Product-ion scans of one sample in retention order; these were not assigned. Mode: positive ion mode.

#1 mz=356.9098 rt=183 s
288.921, 31
220.934, 78
90.977, 100

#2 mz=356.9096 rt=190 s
288.922, 34
220.934, 81
158.964, 4
90.977, 100

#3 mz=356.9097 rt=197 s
288.922, 37
220.935, 79
158.964, 4
90.977, 100

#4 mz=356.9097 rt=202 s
288.922, 25
220.935, 67
158.964, 4
90.977, 100

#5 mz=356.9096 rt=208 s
288.922, 32
220.934, 77
158.963, 3
90.977, 100

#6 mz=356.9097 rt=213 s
288.921, 30
220.935, 78
158.964, 4
90.977, 100

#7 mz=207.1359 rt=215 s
207.136, 100
190.098, 10
171.851, 3
165.114, 3
149.132, 6
149.071, 3
137.961, 2
99.863, 3

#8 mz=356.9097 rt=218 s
288.922, 35
220.935, 89
158.964, 3
90.977, 100

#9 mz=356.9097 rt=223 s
288.921, 28
220.935, 72
158.964, 4
90.977, 100

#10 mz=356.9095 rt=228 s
288.922, 29
220.934, 82
158.964, 4
90.977, 100

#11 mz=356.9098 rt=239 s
288.922, 29
220.934, 72
158.964, 6
90.977, 100

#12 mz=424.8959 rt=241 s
288.922, 44
220.934, 80
158.964, 7
90.977, 100

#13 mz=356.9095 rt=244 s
288.921, 29
220.934, 73
158.964, 4
90.977, 100

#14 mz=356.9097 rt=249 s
288.922, 30
240.233, 4
220.934, 79
158.964, 6
90.977, 100

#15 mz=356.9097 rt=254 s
288.922, 32
220.935, 82
158.964, 4
90.977, 100

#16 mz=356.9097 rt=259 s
288.921, 30
220.934, 78
158.964, 4
90.977, 100

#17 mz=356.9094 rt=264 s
288.922, 40
220.934, 80
158.964, 4
90.977, 100

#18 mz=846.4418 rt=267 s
415.211, 22
281.137, 6
135.080, 29
119.085, 100
107.086, 5

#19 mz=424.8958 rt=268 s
341.825, 3
288.922, 55
220.934, 88
90.977, 100

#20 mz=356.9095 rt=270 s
288.922, 31
220.935, 67
158.964, 4
90.977, 100

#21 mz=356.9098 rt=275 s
288.922, 30
220.934, 73
158.964, 5
90.977, 100

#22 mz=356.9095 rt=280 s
288.922, 30
220.934, 64
158.964, 3
90.977, 100

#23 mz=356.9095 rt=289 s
288.921, 33
220.934, 75
158.964, 4
90.977, 100

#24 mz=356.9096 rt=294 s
288.922, 35
220.934, 80
158.964, 7
90.977, 100

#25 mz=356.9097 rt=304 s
288.922, 34
220.934, 76
158.964, 5
90.977, 100

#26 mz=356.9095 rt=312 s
288.922, 35
220.934, 77
158.964, 3
90.977, 100

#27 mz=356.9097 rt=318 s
288.922, 36
220.934, 77
158.964, 4
90.977, 100

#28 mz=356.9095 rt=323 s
288.922, 31
220.934, 76
158.964, 4
90.977, 100

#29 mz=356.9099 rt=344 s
288.922, 34
220.935, 67
158.964, 5
90.977, 100

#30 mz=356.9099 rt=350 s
288.922, 32
220.935, 73
90.977, 100

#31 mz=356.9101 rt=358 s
288.922, 35
220.935, 76
158.964, 5
90.977, 100

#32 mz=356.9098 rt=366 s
288.922, 35
220.935, 88
158.964, 4
90.977, 100

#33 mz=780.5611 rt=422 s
780.552, 13
721.477, 11
597.485, 13
575.503, 4
184.073, 100
146.982, 29
125.000, 5
86.096, 21

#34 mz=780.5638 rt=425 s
721.475, 10
597.485, 15
575.505, 5
184.073, 100
146.982, 25
125.000, 5
86.096, 21

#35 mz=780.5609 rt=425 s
780.552, 8
721.475, 10
597.486, 12
575.505, 3
184.073, 100
146.982, 21
125.000, 5
86.096, 24
81.070, 3

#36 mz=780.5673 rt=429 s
721.480, 8
597.484, 13
575.502, 4
184.073, 100
146.982, 24
125.000, 5
86.096, 21

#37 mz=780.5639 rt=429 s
780.553, 10
721.478, 8
597.484, 14
575.501, 3
184.073, 100
146.982, 21
125.000, 5
86.096, 20

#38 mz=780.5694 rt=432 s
721.477, 8
597.485, 11
184.073, 100
146.982, 17
125.000, 6
86.096, 19

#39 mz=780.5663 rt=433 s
721.478, 7
597.484, 11
184.073, 100
146.982, 18
125.000, 5
86.097, 18

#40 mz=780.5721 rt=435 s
721.479, 8
597.484, 10
184.073, 100
146.982, 17
125.000, 5
86.096, 18

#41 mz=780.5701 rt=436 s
721.478, 6
597.485, 9
184.073, 100
146.982, 18
125.000, 5
86.096, 17

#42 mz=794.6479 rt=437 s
185.077, 13
184.073, 100
125.000, 6
86.097, 13

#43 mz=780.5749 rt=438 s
721.478, 6
597.484, 9
184.073, 100
146.982, 15
125.000, 4
86.096, 16

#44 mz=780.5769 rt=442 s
721.476, 5
597.485, 7
184.073, 100
146.982, 14
125.000, 5
86.096, 15

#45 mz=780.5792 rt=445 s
721.476, 6
597.485, 7
184.073, 100
146.982, 12
125.000, 6
86.097, 14

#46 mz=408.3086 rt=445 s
294.206, 5
278.209, 10
266.172, 25
250.178, 89
248.162, 9
236.161, 8
221.175, 27
206.151, 13
192.135, 17
178.120, 14
164.104, 16
150.089, 12
136.074, 7
111.989, 6
108.978, 5
108.042, 7
94.026, 34
81.019, 100

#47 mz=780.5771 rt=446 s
721.476, 5
597.486, 7
184.073, 100
146.982, 12
125.000, 6
86.097, 15

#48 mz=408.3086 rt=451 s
406.299, 6
287.234, 5
266.173, 22
250.178, 100
248.162, 8
236.163, 6
221.175, 26
206.151, 15
192.135, 14
178.120, 17
177.108, 4
164.104, 15
150.089, 15
136.074, 6
122.058, 5
108.042, 7
94.027, 33
81.019, 82

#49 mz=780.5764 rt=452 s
721.477, 5
597.484, 7
184.073, 100
146.982, 14
125.000, 5
86.096, 15

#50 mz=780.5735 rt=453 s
721.477, 6
597.485, 8
184.073, 100
146.982, 15
125.000, 6
86.096, 15

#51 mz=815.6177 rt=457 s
815.624, 51
756.550, 72
632.563, 100
307.262, 8
184.073, 11
146.981, 25
104.107, 4
86.096, 48
85.101, 4

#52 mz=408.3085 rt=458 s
266.172, 11
250.178, 82
248.162, 8
236.162, 10
221.175, 25
220.167, 6
206.152, 15
192.135, 11
178.120, 17
164.105, 16
150.089, 14
137.081, 3
136.073, 12
122.057, 8
108.042, 10
95.034, 4
94.026, 38
81.019, 100

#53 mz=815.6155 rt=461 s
815.624, 40
756.546, 63
637.108, 4
632.562, 100
617.169, 4
316.326, 4
307.261, 4
208.208, 4
184.074, 11
146.982, 23
87.100, 4
86.096, 52
85.101, 5

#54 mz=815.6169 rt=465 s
815.621, 52
756.551, 68
632.561, 100
605.316, 4
347.428, 3
307.260, 9
184.073, 5
146.981, 27
104.107, 3
98.952, 3
88.907, 3
86.096, 59
85.101, 4

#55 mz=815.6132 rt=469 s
815.624, 46
756.550, 72
743.589, 4
632.561, 100
333.113, 4
307.260, 6
184.074, 8
146.982, 30
136.134, 4
104.107, 4
86.096, 58
85.956, 4
85.101, 4

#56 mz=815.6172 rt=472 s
815.623, 43
756.550, 67
632.561, 100
550.753, 4
340.888, 4
307.260, 8
246.207, 5
184.073, 10
165.800, 5
146.982, 28
86.096, 50

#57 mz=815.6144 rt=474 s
815.622, 57
779.642, 6
756.546, 77
632.562, 100
307.263, 7
184.073, 13
146.982, 35
86.096, 54

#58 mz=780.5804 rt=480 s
721.478, 4
597.485, 6
184.073, 100
146.982, 11
125.000, 4
86.096, 13

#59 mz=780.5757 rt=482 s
721.476, 3
597.485, 6
184.073, 100
146.982, 10
125.000, 6
86.096, 14

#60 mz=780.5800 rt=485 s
721.476, 5
597.485, 7
184.073, 100
146.982, 11
125.000, 5
86.096, 16

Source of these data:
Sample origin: Tunicata
MS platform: Q Exactive
Preparation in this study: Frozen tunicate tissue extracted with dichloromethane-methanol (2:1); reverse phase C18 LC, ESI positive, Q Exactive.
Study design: Didemnid tunicates were collected around Algoa Bay, extracted for untargeted LC-MS/MS. The data were used for feature-based molecular networking and GNPS ion identity networking to explore natural products across tunicate species and sites.
Method: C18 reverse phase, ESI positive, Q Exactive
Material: tunicate tissue
Extract: dichloromethane-methanol (2:1)
Study: IIN OSU South African Tunicate samples curated
Repository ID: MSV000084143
